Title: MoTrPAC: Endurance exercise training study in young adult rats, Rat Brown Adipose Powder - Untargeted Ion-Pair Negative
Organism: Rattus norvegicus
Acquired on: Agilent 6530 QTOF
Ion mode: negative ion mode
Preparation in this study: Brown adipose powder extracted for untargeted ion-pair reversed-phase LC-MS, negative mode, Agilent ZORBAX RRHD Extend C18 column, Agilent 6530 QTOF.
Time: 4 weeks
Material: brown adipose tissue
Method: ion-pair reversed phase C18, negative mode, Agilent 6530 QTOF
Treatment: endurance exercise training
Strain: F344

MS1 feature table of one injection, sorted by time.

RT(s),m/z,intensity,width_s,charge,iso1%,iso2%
825,842.054,2.1e3,52,-,-,-
826,231.944,6.7e3,86,-,-,-
826,868.064,5.2e3,57,-,-,-
826,708.041,3.6e3,23,-,-,-
826,555.251,3.5e3,5,-,-,-
826,766.051,3.3e3,19,-,-,-
826,752.050,3.2e3,45,-,-,-
826,280.159,3.1e3,90,-,-,-
826,788.054,2.9e3,11,-,-,-
826,822.054,2.8e3,36,-,-,-
826,445.302,2.7e3,5,-,-,-
826,814.061,2.4e3,10,-,-,-
826,870.064,2.4e3,49,-,-,-
826,622.025,2.3e3,10,-,-,-
826,62.987,2.2e3,22,-,-,-
827,838.543,8.8e3,6,1,53,-
827,525.342,5.5e3,5,-,-,-
827,515.314,4.9e3,5,-,-,-
827,782.480,4.5e3,4,1,51,-
827,796.495,4.2e3,5,-,-,-
827,621.361,4.1e3,4,-,-,-
827,678.034,3.3e3,13,-,-,-
827,660.039,3.0e3,7,-,-,-
827,760.050,2.9e3,6,-,-,-
827,517.312,2.7e3,4,-,-,-
827,850.068,2.3e3,15,-,-,-
827,854.064,2.2e3,12,-,-,-
828,705.024,4.9e3,10,-,-,-
828,141.017,4.1e3,9,-,-,-
828,717.030,3.4e3,12,-,-,-
828,716.037,3.1e3,10,-,-,-
828,658.038,3.1e3,14,-,-,-
828,523.002,2.8e3,11,-,-,-
828,854.053,2.6e3,44,-,-,-
828,644.027,2.5e3,8,-,-,-
828,712.411,2.4e3,8,-,-,-
828,852.052,2.2e3,10,-,-,-
828,580.391,2.2e3,10,-,-,-
828,602.021,2.2e3,7,-,-,-
829,804.054,3.5e3,36,-,-,-
829,551.004,2.9e3,12,-,-,-
829,575.013,2.9e3,12,-,-,-
829,646.025,2.8e3,14,-,-,-
829,786.051,2.8e3,13,-,-,-
829,812.041,2.5e3,14,-,-,-
829,820.050,2.5e3,21,-,-,-
830,964.267,4.1e3,6,1,34,-
830,657.024,3.2e3,11,-,-,-
830,609.016,3.1e3,12,-,-,-
830,838.055,2.6e3,48,-,-,-
831,760.041,2.8e3,11,-,-,-
831,816.050,2.3e3,13,-,-,-
832,496.304,6.8e3,6,-,-,-
832,666.025,2.8e3,7,-,-,-
832,988.265,2.5e3,6,-,-,-
832,577.009,2.3e3,10,-,-,-
832,816.063,2.1e3,6,-,-,-
833,287.121,6.7e3,5,-,-,-
833,514.360,2.9e3,4,-,-,-
833,792.045,2.8e3,8,-,-,-
833,603.005,2.8e3,8,-,-,-
834,996.739,9.7e3,12,-,-,-
834,472.258,2.7e3,16,-,-,-
834,808.047,2.4e3,7,-,-,-
834,750.047,2.4e3,8,-,-,-
835,767.040,2.4e3,6,-,-,-
835,597.007,2.2e3,6,-,-,-
835,662.027,2.2e3,10,-,-,-
835,563.004,2.2e3,8,-,-,-
836,562.277,5.1e3,6,-,-,-
836,413.196,3.1e3,5,-,-,-
836,391.289,2.4e3,29,-,-,-
836,601.009,2.4e3,5,-,-,-
836,617.006,2.3e3,4,-,-,-
836,632.013,2.2e3,7,-,-,-
838,1166.694,7.9e3,11,-,-,-
838,471.263,5.8e3,17,-,-,-
838,468.259,4.9e3,7,-,-,-
838,953.044,4.6e3,61,-,-,-
838,389.308,2.9e3,19,-,-,-
838,1045.046,2.3e3,6,-,-,-
838,1101.053,2.2e3,7,-,-,-
838,1147.057,2.2e3,14,-,-,-
839,498.289,4.3e3,5,-,-,-
839,1085.059,2.9e3,6,-,-,-
839,1155.053,2.6e3,13,-,-,-
842,467.265,3.6e3,23,-,-,-
843,1131.010,2.9e3,6,-,-,-
844,868.030,4.4e3,8,-,-,-
844,1113.009,3.1e3,8,-,-,-
844,115.915,2.8e3,21,-,-,-
844,1133.010,2.7e3,6,-,-,-
844,1107.008,2.7e3,6,-,-,-
844,1179.013,2.7e3,8,-,-,-
844,1167.011,2.5e3,6,-,-,-
845,976.996,2.2e3,8,-,-,-
847,979.980,6.5e3,10,-,-,-
847,1177.010,3.1e3,10,-,-,-
847,1175.010,3.1e3,8,-,-,-
847,1039.000,3.0e3,7,-,-,-
847,391.273,2.6e3,14,-,-,-
847,1012.013,2.2e3,8,-,-,-
847,942.988,2.1e3,29,-,-,-
848,449.311,4.6e3,4,-,-,-
848,446.291,2.8e3,4,-,-,-
848,1151.006,2.7e3,8,-,-,-
848,978.982,2.6e3,32,-,-,-
848,1037.004,2.5e3,8,-,-,-
848,984.983,2.4e3,38,-,-,-
848,874.132,2.2e3,4,-,-,-
848,1134.018,2.2e3,8,-,-,-
848,990.999,2.1e3,8,-,-,-
849,472.238,3.3e3,18,-,-,-
849,1185.000,3.3e3,31,-,-,-
849,1102.995,3.2e3,34,-,-,-
849,1181.005,3.2e3,24,-,-,-
849,1101.005,3.1e3,11,-,-,-
849,1165.013,2.9e3,10,-,-,-
849,1192.008,2.8e3,6,-,-,-
849,1030.991,2.6e3,32,-,-,-
849,994.991,2.5e3,30,-,-,-
849,143.985,2.5e3,11,-,-,-
849,1190.021,2.4e3,7,-,-,-
849,966.992,2.3e3,31,-,-,-
849,1023.000,2.2e3,10,-,-,-
849,1006.992,2.2e3,12,-,-,-
850,952.995,5.2e3,25,-,-,-
850,1040.991,2.8e3,32,-,-,-
850,1026.987,2.6e3,24,-,-,-
850,869.017,2.2e3,18,-,-,-
851,1081.666,1.0e4,22,-,-,-
851,1086.995,3.3e3,33,-,-,-
851,1058.992,3.3e3,33,-,-,-
851,1186.991,3.3e3,5,-,-,-
851,1092.994,3.3e3,32,-,-,-
851,1148.995,3.2e3,29,-,-,-
851,1128.994,3.2e3,25,-,-,-
851,1052.996,3.1e3,11,-,-,-
851,1099.000,3.0e3,9,-,-,-
851,985.996,2.6e3,44,-,-,-
851,992.990,2.3e3,41,-,-,-
852,1166.997,3.9e3,27,-,-,-
852,1016.249,3.8e3,6,1,37,-
852,1192.998,3.6e3,34,-,-,-
852,1197.001,3.6e3,34,-,-,-
852,1106.995,3.4e3,27,-,-,-
852,1074.994,3.4e3,27,-,-,-
852,1116.005,3.2e3,31,-,-,-
852,1094.999,3.1e3,32,-,-,-
852,1120.996,3.1e3,37,-,-,-
852,1082.993,3.0e3,31,-,-,-
852,1162.998,3.0e3,35,-,-,-
852,1096.993,2.9e3,34,-,-,-
852,402.281,2.7e3,30,-,-,-
852,1014.989,2.4e3,38,-,-,-
852,1146.019,2.2e3,13,-,-,-
852,948.985,2.2e3,27,-,-,-
853,979.979,7.6e3,38,-,-,-
853,694.924,3.7e3,4,-,-,-
853,1178.998,3.5e3,35,-,-,-
853,1170.999,3.5e3,32,-,-,-
853,1130.998,3.5e3,27,-,-,-
853,1078.992,3.5e3,33,-,-,-
853,1146.991,3.5e3,34,-,-,-
853,1031.999,3.4e3,35,1,86,-
853,1176.998,3.3e3,30,-,-,-
853,1104.995,3.2e3,32,-,-,-
853,1136.996,3.2e3,31,-,-,-
853,1050.990,3.0e3,25,-,-,-
853,553.276,2.9e3,5,-,-,-
853,1044.989,2.8e3,17,-,-,-
853,1034.996,2.7e3,19,-,-,-
853,1022.989,2.5e3,31,-,-,-
853,554.278,2.4e3,14,-,-,-
853,542.292,2.3e3,11,-,-,-
853,1024.993,2.3e3,11,-,-,-
854,1166.638,8.7e3,22,-,-,-
854,572.286,6.4e3,33,-,-,-
854,1037.982,5.9e3,35,1,63,-
854,1122.961,5.2e3,13,-,-,-
854,484.254,4.6e3,28,1,40,-
854,283.123,4.1e3,7,-,-,-
854,1140.995,3.9e3,32,1,81,90
854,1152.997,3.8e3,34,-,-,-
854,1116.997,3.7e3,31,1,80,96
854,1190.996,3.6e3,31,-,-,-
854,1132.996,3.6e3,28,-,-,-
854,1168.995,3.6e3,31,-,-,-
854,1108.996,3.5e3,26,-,-,-
854,586.248,3.5e3,4,1,53,-
854,1151.000,3.4e3,21,-,-,-
854,1090.993,3.4e3,33,-,-,-
854,1060.993,3.2e3,33,1,85,85
854,1126.994,3.2e3,28,-,-,-
854,1054.992,3.2e3,32,-,-,-
854,1070.991,3.0e3,27,-,-,-
854,1046.988,3.0e3,29,-,-,-
854,1072.992,3.0e3,29,-,-,-
854,1048.994,2.9e3,32,-,-,-
854,953.999,2.6e3,40,-,-,-
854,141.012,2.3e3,36,-,-,-
854,990.987,2.3e3,19,-,-,-
854,1016.991,2.3e3,34,-,-,-
855,868.021,4.1e3,23,-,-,-
855,1114.995,3.9e3,26,-,-,-
855,1164.995,3.8e3,34,-,-,-
855,1160.997,3.6e3,33,-,-,-
855,1088.990,3.5e3,27,-,-,-
855,1172.996,3.5e3,35,-,-,-
855,1144.995,3.3e3,14,-,-,-
855,1064.992,3.3e3,35,-,-,-
855,1176.011,3.2e3,31,-,-,-
855,1066.990,3.1e3,30,-,-,-
855,1112.999,3.0e3,28,-,-,-
855,971.994,2.9e3,7,-,-,-
855,1056.992,2.9e3,31,-,-,-
855,968.002,2.2e3,16,-,-,-
855,931.992,2.1e3,33,-,-,-
856,1124.993,3.5e3,32,-,-,-
856,1068.003,3.5e3,34,-,-,-
856,1196.010,3.3e3,34,-,-,-
856,1076.990,3.3e3,29,-,-,-
856,1098.994,3.0e3,21,1,105,104
856,1020.989,3.0e3,16,-,-,-
856,1051.999,2.9e3,15,-,-,-
856,1012.988,2.9e3,34,-,-,-
856,910.964,2.7e3,16,-,-,-
856,1018.991,2.6e3,31,-,-,-
856,981.989,2.5e3,30,-,-,-
856,940.985,2.4e3,26,-,-,-
856,395.132,2.4e3,31,-,-,-
856,958.988,2.4e3,26,-,-,-
856,1036.988,2.3e3,18,-,-,-
856,946.988,2.2e3,32,-,-,-
856,825.984,2.1e3,24,1,64,-
857,434.267,5.9e3,6,-,-,-
857,992.253,4.0e3,7,1,49,-
857,1084.997,3.6e3,31,-,-,-
857,1134.995,3.4e3,28,-,-,-
857,1154.997,3.3e3,34,-,-,-
857,1138.997,3.3e3,30,-,-,-
857,1080.987,3.2e3,33,1,104,-
857,1122.005,3.2e3,38,-,-,-
857,1010.991,3.1e3,28,-,-,-
857,1183.000,3.1e3,31,-,-,-
857,1049.999,3.1e3,24,-,-,-
857,1188.012,3.1e3,40,-,-,-
857,1028.002,3.1e3,29,-,-,-
857,1152.010,3.0e3,28,-,-,-
857,1042.987,2.9e3,14,-,-,-
857,996.983,2.8e3,19,-,-,-
857,1000.002,2.6e3,43,1,89,100
857,998.991,2.5e3,31,-,-,-
857,977.995,2.4e3,20,-,-,-
857,1008.993,2.3e3,20,-,-,-
857,986.991,2.2e3,30,-,-,-
857,956.986,2.1e3,28,-,-,-
857,974.995,2.1e3,26,-,-,-
858,316.907,6.9e3,34,-,-,-
858,1122.971,4.7e3,22,-,-,-
858,132.919,4.2e3,41,-,-,-
858,1130.008,3.4e3,31,-,-,-
858,1189.000,3.4e3,31,-,-,-
858,1174.998,3.3e3,26,-,-,-
858,1080.002,3.1e3,36,-,-,-
858,498.271,2.4e3,22,-,-,-
859,266.200,5.8e3,5,-,-,-
859,1124.002,3.6e3,37,-,-,-
859,1110.995,3.4e3,32,-,-,-
859,1052.988,3.2e3,13,-,-,-
859,1029.999,3.2e3,32,-,-,-
859,1025.998,3.1e3,35,-,-,-
859,1164.009,3.0e3,39,-,-,-
859,1194.998,3.0e3,36,-,-,-
859,972.987,2.6e3,18,-,-,-
859,1056.007,2.6e3,46,-,-,-
859,974.982,2.5e3,29,-,-,-
859,456.290,2.4e3,6,-,-,-
859,918.983,2.4e3,32,1,92,-
859,988.988,2.3e3,37,-,-,-
859,585.324,2.3e3,24,-,-,-
859,947.995,2.2e3,32,-,-,-
859,970.985,2.2e3,17,-,-,-
859,938.986,2.2e3,27,-,-,-
860,231.932,6.0e3,24,-,-,-
860,1156.997,3.6e3,31,-,-,-
860,1134.015,3.5e3,7,-,-,-
860,1132.010,3.5e3,21,-,-,-
860,998.000,3.4e3,33,-,-,-
860,1106.006,3.4e3,41,-,-,-
860,573.292,3.3e3,17,-,-,-
860,1086.006,3.2e3,40,-,-,-
860,1044.000,3.0e3,27,-,-,-
860,921.995,2.3e3,17,-,-,-
860,964.988,2.2e3,39,-,-,-
860,910.972,2.1e3,6,-,-,-
861,972.231,4.5e3,7,-,-,-
861,983.973,4.1e3,31,-,-,-
861,1148.006,3.5e3,25,-,-,-
861,1158.994,3.5e3,30,1,98,-
861,1156.009,3.3e3,30,-,-,-
861,1128.009,3.2e3,38,-,-,-
861,1068.996,2.9e3,36,-,-,-
861,993.994,2.7e3,27,-,-,-
861,965.997,2.6e3,35,-,-,-
862,744.922,5.0e3,4,-,-,-
862,560.257,4.0e3,8,-,-,-
862,1104.004,3.6e3,27,-,-,-
862,1166.008,3.5e3,32,-,-,-
862,1098.002,3.5e3,32,-,-,-
862,1162.009,3.3e3,32,-,-,-
862,1144.011,3.2e3,27,-,-,-
862,1072.005,3.2e3,40,-,-,-
862,1040.000,3.2e3,39,-,-,-
862,1120.015,3.1e3,13,-,-,-
862,1058.004,3.1e3,39,-,-,-
862,1192.012,3.1e3,30,-,-,-
862,1096.006,3.0e3,38,-,-,-
862,1114.008,3.0e3,32,-,-,-
862,1050.012,2.9e3,24,-,-,-
862,973.996,2.5e3,35,-,-,-
862,958.000,2.4e3,37,-,-,-
862,913.992,2.3e3,24,1,72,-
863,389.293,6.8e3,38,-,-,-
863,605.031,5.0e3,4,-,-,-
863,538.276,4.9e3,8,-,-,-
863,1140.008,3.8e3,37,-,-,-
863,1190.012,3.6e3,31,-,-,-
863,1084.004,3.5e3,39,-,-,-
863,1092.005,3.4e3,37,-,-,-
863,1019.996,3.4e3,35,-,-,-
863,774.980,3.3e3,5,-,-,-
863,995.991,3.1e3,28,1,65,-
863,1060.000,3.1e3,31,-,-,-
863,1088.003,3.0e3,30,-,-,-
863,1118.006,2.9e3,22,-,-,-
863,1022.000,2.9e3,24,-,-,-
863,955.996,2.5e3,35,-,-,-
863,934.000,2.3e3,33,-,-,-
863,962.992,2.2e3,19,-,-,-
864,520.058,4.5e3,4,-,-,-
864,307.145,3.9e3,4,-,-,-
864,690.006,3.9e3,4,-,-,-
864,1174.009,3.6e3,30,-,-,-
864,1064.000,3.5e3,31,-,-,-
864,1168.011,3.4e3,34,-,-,-
864,1016.000,3.3e3,32,-,-,-
864,1178.011,3.2e3,36,-,-,-
864,1094.004,3.2e3,26,-,-,-
864,1023.995,3.1e3,25,-,-,-
864,1076.000,3.1e3,29,-,-,-
864,1172.010,2.9e3,37,-,-,-
864,1005.997,2.9e3,36,-,-,-
864,586.307,2.4e3,13,1,50,-
864,1028.995,2.4e3,33,-,-,-
864,959.996,2.4e3,30,-,-,-
865,440.142,6.1e3,5,-,-,-
865,567.294,4.5e3,5,1,48,-
865,544.259,4.4e3,35,-,-,-
865,379.140,3.9e3,5,1,32,-
865,397.124,3.8e3,6,-,-,-
865,1052.007,3.3e3,12,-,-,-
865,1108.006,3.2e3,37,-,-,-
865,1054.004,3.2e3,35,-,-,-
865,1020.008,3.0e3,27,-,-,-
865,1007.997,2.9e3,34,-,-,-
865,987.997,2.9e3,36,-,-,-
865,1003.994,2.8e3,29,-,-,-
865,969.999,2.8e3,38,1,77,-
865,1018.272,2.7e3,9,-,-,-
865,1018.001,2.5e3,39,-,-,-
865,1026.995,2.3e3,13,-,-,-
865,915.990,2.2e3,10,-,-,-
866,566.291,6.2e3,5,-,-,-
866,1042.002,4.0e3,32,-,-,-
866,1074.004,3.6e3,30,-,-,-
866,1126.006,3.4e3,37,-,-,-
866,1170.013,3.3e3,39,-,-,-
866,1148.012,3.2e3,15,-,-,-
866,1194.010,3.2e3,39,-,-,-
866,1182.011,3.1e3,33,-,-,-
866,991.994,3.0e3,30,-,-,-
866,1150.011,2.9e3,41,-,-,-
866,1122.990,2.8e3,6,-,-,-
866,1034.991,2.5e3,15,-,-,-
866,911.984,2.3e3,23,-,-,-
866,939.992,2.1e3,30,1,88,109
867,1061.914,7.6e3,7,-,-,-
867,948.239,6.8e3,6,1,45,-
867,309.141,6.4e3,12,-,-,-
867,1146.886,5.4e3,11,-,-,-
867,354.211,3.8e3,8,-,-,-
867,1146.007,3.4e3,41,-,-,-
867,1090.006,3.4e3,38,-,-,-
867,1134.003,3.3e3,33,-,-,-
867,1034.003,3.2e3,36,-,-,-
867,1184.011,3.2e3,41,-,-,-
867,1078.002,3.2e3,36,-,-,-
867,1136.007,3.1e3,36,-,-,-
867,1012.001,3.0e3,25,-,-,-
